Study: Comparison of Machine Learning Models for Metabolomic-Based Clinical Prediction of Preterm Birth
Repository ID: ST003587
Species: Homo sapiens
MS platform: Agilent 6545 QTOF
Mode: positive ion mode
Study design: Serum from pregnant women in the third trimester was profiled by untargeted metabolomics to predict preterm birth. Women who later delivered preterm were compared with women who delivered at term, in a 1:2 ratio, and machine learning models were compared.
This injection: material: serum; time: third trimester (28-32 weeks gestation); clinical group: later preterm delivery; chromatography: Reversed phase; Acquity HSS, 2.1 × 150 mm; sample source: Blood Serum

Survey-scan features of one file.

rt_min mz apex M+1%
1.03 198.074 2.1e3 -
1.03 231.084 1.5e3 -
1.03 262.128 1.4e3 -
1.03 240.084 1.0e3 -
1.03 159.028 8.6e2 -
1.03 187.109 8.5e2 -
1.03 131.089 5.6e2 -
1.03 242.111 4.7e2 -
1.03 299.195 4.6e2 -
1.04 120.066 1.6e3 -
1.04 229.119 1.4e3 -
1.04 70.065 1.3e3 -
1.04 137.048 8.2e2 -
1.04 128.071 1.1e3 -
1.04 126.055 6.5e2 -
1.04 210.074 4.9e2 -
1.05 133.032 1.6e3 -
1.05 192.086 1.1e3 -
1.05 172.096 9.1e2 -
1.05 104.071 4.7e2 -
1.05 127.048 2.9e3 -
1.05 188.128 1.6e3 -
1.05 202.107 1.1e3 -
1.05 160.097 1.1e3 -
1.05 216.098 1.1e3 -
1.05 90.055 9.0e2 -
1.05 174.113 7.8e2 -
1.05 174.014 5.5e2 -
1.05 151.061 5.3e2 -
1.06 218.102 3.0e3 -
1.06 284.169 1.3e3 -
1.06 190.107 1.2e3 -
1.06 188.092 1.2e3 -
1.06 220.118 1.1e3 -
1.06 261.094 1.1e3 -
1.06 234.066 6.3e2 -
1.06 170.041 4.9e2 -
1.06 196.096 4.7e2 -
1.06 217.118 8.9e2 -
1.07 102.055 6.2e2 -
1.07 176.092 5.8e2 -
1.07 184.058 5.4e2 -
1.08 152.032 2.2e3 -
1.08 140.032 1.1e3 -
1.08 84.044 4.5e2 -
1.10 131.053 8.3e2 -
1.10 93.055 5.7e2 -
1.12 143.031 8.9e2 -
1.12 175.048 4.8e2 -
1.12 98.984 1.5e3 -
1.12 100.076 1.0e3 -
1.12 294.154 5.3e2 -
1.12 943.988 4.4e2 -
1.13 133.927 6.4e2 -
1.13 156.036 1.7e3 -
1.13 202.060 8.6e2 -
1.14 131.929 1.7e3 -
1.14 182.951 1.4e3 -
1.14 184.949 6.2e2 -
1.15 229.066 1.8e3 -
1.15 223.048 1.4e3 -
1.15 154.047 1.3e3 -
1.15 224.936 7.2e2 -
1.15 158.045 1.8e3 -
1.15 172.956 6.7e2 -
1.15 185.042 4.6e2 -
1.16 213.037 1.1e3 -
1.16 90.091 9.5e2 -
1.16 88.017 4.7e2 -
1.16 194.556 7.4e2 -
1.16 139.979 5.6e2 -
1.17 209.060 2.7e3 -
1.17 238.013 2.2e3 -
1.17 94.504 1.6e3 -
1.17 104.040 1.5e3 -
1.17 81.010 1.4e3 -
1.17 193.997 1.4e3 -
1.17 85.498 1.1e3 -
1.18 213.110 5.3e2 -
1.19 215.070 1.7e3 -
1.19 113.030 1.5e3 -
1.19 188.000 1.5e3 -
1.19 114.025 1.4e3 -
1.19 120.014 1.1e3 -
1.19 147.031 5.6e2 -
1.20 286.043 1.4e3 -
1.20 68.993 1.1e3 -
1.20 94.018 8.0e2 -
1.20 158.962 6.0e2 -
1.20 132.004 5.2e2 -
1.20 72.937 1.4e3 -
1.20 112.991 1.3e3 -
1.20 239.018 4.6e2 -
1.21 66.004 2.1e3 -
1.21 137.019 7.3e2 -
1.21 157.083 7.2e2 -
1.21 191.971 5.9e2 -
1.21 169.989 4.5e2 -
1.21 161.029 4.4e2 -
1.21 191.053 2.8e3 -
1.21 86.518 1.9e3 -
1.21 89.507 1.5e3 -
1.21 136.048 1.3e3 -
1.21 182.985 5.6e2 -
1.22 149.046 2.5e3 -
1.22 205.046 9.2e2 -
1.22 289.020 5.6e2 -
1.22 167.091 1.2e3 -
1.22 162.050 7.3e2 -
1.22 248.080 6.6e2 -
1.22 251.043 6.2e2 -
1.23 219.084 9.7e2 -
1.23 196.042 8.8e2 -
1.23 146.118 8.5e2 -
1.23 205.067 8.2e2 -
1.23 208.067 7.0e2 -
1.23 391.075 6.4e2 -
1.23 284.169 2.9e3 -
1.23 154.085 1.3e3 -
1.23 172.040 7.2e2 -
1.23 195.074 4.5e2 -
1.23 155.082 4.4e2 -
1.24 218.103 2.1e3 -
1.24 144.102 1.8e3 -
1.24 148.097 1.4e3 -
1.24 147.076 1.4e3 -
1.24 328.221 1.2e3 -
1.24 146.092 1.1e3 -
1.24 293.170 1.1e3 -
1.24 219.096 9.5e2 -
1.24 348.164 9.1e2 -
1.24 266.158 8.4e2 -
1.24 267.058 7.7e2 -
1.24 172.096 7.4e2 -
1.24 56.049 7.2e2 -
1.24 172.169 7.0e2 -
1.24 234.169 6.7e2 -
1.24 381.136 5.8e2 -
1.24 206.138 5.7e2 -
1.24 203.139 5.7e2 -
1.24 342.041 5.5e2 -
1.24 247.130 5.4e2 -
1.24 251.174 4.8e2 -
1.24 450.194 4.7e2 -
1.24 275.122 4.6e2 -
1.25 215.175 3.0e3 -
1.25 190.107 2.8e3 -
1.25 298.183 2.8e3 -
1.25 302.120 2.7e3 21
1.25 218.174 2.4e3 10
1.25 186.112 2.4e3 -
1.25 344.132 2.3e3 18
1.25 208.154 2.3e3 -
1.25 152.031 2.1e3 -
1.25 176.091 2.1e3 -
1.25 124.076 1.6e3 -
1.25 160.107 1.6e3 -
1.25 247.078 1.5e3 -
1.25 200.164 1.5e3 -
1.25 124.086 1.4e3 -
1.25 299.194 1.4e3 -
1.25 128.070 1.3e3 -
1.25 216.097 1.3e3 -
1.25 232.118 1.2e3 -
1.25 210.111 9.7e2 -
1.25 84.044 9.4e2 -
1.25 120.091 9.4e2 -
1.25 357.164 8.4e2 -
1.25 201.123 8.3e2 -
1.25 204.123 8.1e2 -
1.25 170.081 7.8e2 -
1.25 395.302 7.5e2 -
1.25 400.215 6.2e2 -
1.25 254.124 6.0e2 -
1.25 114.055 6.0e2 -
1.25 245.150 5.8e2 -
1.25 103.054 5.6e2 -
1.25 190.143 5.3e2 -
1.25 286.093 5.0e2 -
1.25 176.127 4.8e2 -
1.25 174.114 3.3e3 -
1.25 180.101 3.0e3 13
1.25 186.149 2.9e3 15
1.25 104.053 2.7e3 -
1.25 153.065 2.6e3 -
1.25 153.040 2.6e3 -
1.25 311.195 2.4e3 24
1.25 100.075 2.3e3 -
1.25 217.067 1.9e3 -
1.25 318.118 1.9e3 16
1.25 184.095 1.8e3 -
1.25 307.185 1.7e3 -
1.25 260.112 1.7e3 -
1.25 268.139 1.5e3 -
1.25 197.089 1.5e3 -
1.25 89.070 1.4e3 -
1.25 236.999 1.3e3 -
1.25 159.063 1.2e3 -
1.25 215.139 1.2e3 -
1.25 129.101 1.1e3 -
1.25 318.079 1.1e3 -
1.25 152.068 1.1e3 -
1.25 172.133 1.0e3 -
1.25 204.159 9.7e2 -
1.25 312.110 9.3e2 -
1.25 227.139 9.3e2 -
1.25 110.059 9.3e2 -
1.25 216.122 9.3e2 -
1.25 191.019 9.0e2 -
1.25 259.128 8.9e2 -
1.25 214.107 8.8e2 -
1.25 234.097 8.5e2 -
1.25 149.080 8.2e2 -
1.25 234.132 7.2e2 -
1.25 110.070 7.1e2 -
1.25 261.144 6.7e2 -
1.25 200.126 6.6e2 -
1.25 157.097 6.6e2 -
1.25 315.190 6.6e2 -
1.25 152.107 6.6e2 -
1.25 273.094 6.4e2 -
1.25 243.139 6.1e2 -
1.25 228.122 6.1e2 -
1.25 170.118 6.1e2 -
1.25 267.169 5.7e2 -
1.25 295.066 5.7e2 -
1.25 363.153 5.7e2 -
1.25 269.159 5.5e2 -
1.25 242.138 5.4e2 -
1.25 248.111 5.4e2 -
1.25 230.112 5.0e2 -
1.25 230.064 4.9e2 -
1.25 225.124 4.7e2 -
1.25 116.106 4.7e2 -
1.25 317.138 4.6e2 -
1.25 356.187 4.4e2 -
1.25 162.076 4.4e2 -
1.25 77.038 4.4e2 -
1.26 143.117 3.3e3 -
1.26 198.112 2.3e3 -
1.26 269.184 1.9e3 16
1.26 138.091 1.8e3 -
1.26 337.145 1.7e3 -
1.26 226.045 1.1e3 -
1.26 198.148 9.0e2 -
1.26 246.206 8.8e2 -
1.26 230.138 8.5e2 -
1.26 226.107 8.1e2 -
1.26 244.124 8.1e2 -
1.26 214.142 7.8e2 -
1.26 200.099 7.2e2 -
1.26 326.242 6.7e2 -
1.26 326.122 6.3e2 -
1.26 260.043 6.2e2 -
1.26 394.072 5.6e2 -
1.26 109.064 5.6e2 -
1.26 287.195 5.2e2 -
1.26 142.122 4.4e2 -
1.26 125.071 1.3e3 -
1.26 166.085 1.0e3 -
1.26 139.075 8.8e2 -
1.26 185.165 8.2e2 -
1.26 305.119 8.0e2 -
1.26 258.132 6.7e2 -
1.26 225.159 6.0e2 -
1.26 115.075 5.4e2 -
1.26 116.528 5.2e2 -
1.27 316.135 3.2e3 -
1.27 241.154 1.5e3 21
1.27 196.096 1.5e3 -
1.27 209.089 8.5e2 -
1.27 365.140 8.2e2 -
1.27 69.070 6.4e2 -
1.27 242.101 6.1e2 -
1.27 303.030 4.9e2 -
1.27 224.127 1.2e3 -
1.27 299.028 1.2e3 -
1.27 230.157 1.1e3 -
1.27 184.058 9.5e2 -
1.27 212.128 6.1e2 -
1.27 312.073 4.7e2 -
1.27 323.027 4.5e2 -
1.28 140.040 1.9e3 -
1.28 174.992 1.4e3 -
1.28 327.190 1.4e3 -
1.28 233.099 1.1e3 -
1.28 170.012 8.9e2 -
1.28 175.047 8.0e2 -
1.28 243.083 7.9e2 -
1.28 233.032 5.5e2 -
1.28 214.068 2.1e3 -
1.28 176.550 9.2e2 -
1.28 200.090 6.4e2 -
1.28 130.526 6.4e2 -
1.28 226.067 5.3e2 -
1.28 207.044 4.5e2 -
1.28 240.999 4.3e2 -
1.29 150.018 1.7e3 -
1.29 240.084 1.3e3 -
1.29 162.017 7.6e2 -
1.29 321.160 4.6e2 -
1.29 140.081 7.4e2 -
1.29 240.122 6.2e2 -
1.30 154.047 2.9e3 -
1.30 228.083 1.6e3 -
1.30 313.079 1.6e3 -
1.30 333.045 6.4e2 -
1.30 235.997 5.3e2 -
1.31 320.157 2.8e3 -
1.31 217.103 1.6e3 -
1.31 201.073 9.4e2 -
1.31 143.032 8.8e2 -
1.31 357.006 6.4e2 -
1.31 111.020 6.4e2 -
1.31 174.015 6.2e2 -
1.31 110.975 6.0e2 -
1.32 176.030 7.9e2 -
1.32 193.974 5.8e2 -
1.32 175.060 4.8e2 -
1.32 234.999 5.0e2 -
1.33 244.994 2.2e3 -
1.33 199.058 2.1e3 17
1.34 188.000 1.2e3 -
1.35 103.023 1.6e3 -
1.35 223.048 8.0e2 -
1.35 133.535 7.3e2 -
1.35 379.050 6.3e2 -
1.35 81.010 6.2e2 -
1.35 232.128 4.5e2 -
1.36 215.052 3.3e3 -
1.36 117.054 1.8e3 -
1.36 215.089 1.3e3 -
1.36 203.089 1.0e3 -
1.36 114.025 6.0e2 -
1.36 112.530 1.9e3 -
1.36 209.059 1.2e3 -
1.36 311.064 8.2e2 -
1.36 211.068 7.0e2 -
1.36 156.036 5.6e2 -
1.36 210.074 5.1e2 -
1.37 337.041 1.6e3 -
1.37 259.025 7.9e2 -
1.37 104.039 6.4e2 -
1.38 219.017 1.1e3 -
1.38 94.504 1.0e3 -
1.38 85.498 5.7e2 -
1.38 328.054 4.4e2 -
1.39 131.929 5.4e2 -
1.43 269.053 2.6e3 -
1.43 192.979 2.3e3 -
1.44 250.105 5.7e2 -
1.44 325.090 4.4e2 -
1.44 249.027 8.5e2 -
1.46 162.998 4.7e2 -
1.47 393.189 7.0e2 -
1.47 308.101 4.7e2 -
1.47 262.096 1.5e3 -
1.47 354.143 7.9e2 -
1.47 376.088 5.8e2 -
1.48 154.084 2.8e3 -
1.48 285.177 5.4e2 -
1.49 232.026 6.4e2 -
1.49 216.054 7.5e2 -
1.51 366.142 4.4e2 -
1.52 149.019 2.1e3 -
1.52 235.048 1.0e3 -
1.52 191.022 7.9e2 -
1.52 327.095 7.2e2 -
1.52 189.007 5.2e2 -
1.54 86.060 1.3e3 -
1.54 163.048 9.9e2 -
1.55 175.048 3.0e3 -
1.56 289.089 3.1e3 -
1.57 128.071 2.1e3 -
1.57 182.080 1.2e3 -
1.57 109.076 1.0e3 -
1.57 225.123 6.5e2 -
1.57 260.112 5.9e2 -
1.58 170.012 5.1e2 -
1.59 286.043 1.0e3 -
1.59 161.029 4.7e2 -
1.59 98.060 1.0e3 -
1.59 85.498 5.9e2 -
1.60 247.105 4.8e2 -
1.61 198.989 6.5e2 -
1.61 156.138 5.6e2 -
1.61 163.018 5.2e2 -
1.63 86.518 2.9e3 -
1.63 153.066 1.0e3 -
1.63 175.108 5.3e2 -
1.63 174.052 4.4e2 -
1.63 150.052 2.7e3 -
1.64 66.004 2.2e3 -
1.64 200.128 5.6e2 -
1.64 155.068 6.3e2 -
1.65 178.010 5.6e2 -
1.65 241.067 5.2e2 -
1.65 149.019 2.5e3 -
1.65 204.123 1.4e3 -
1.65 327.095 6.7e2 -
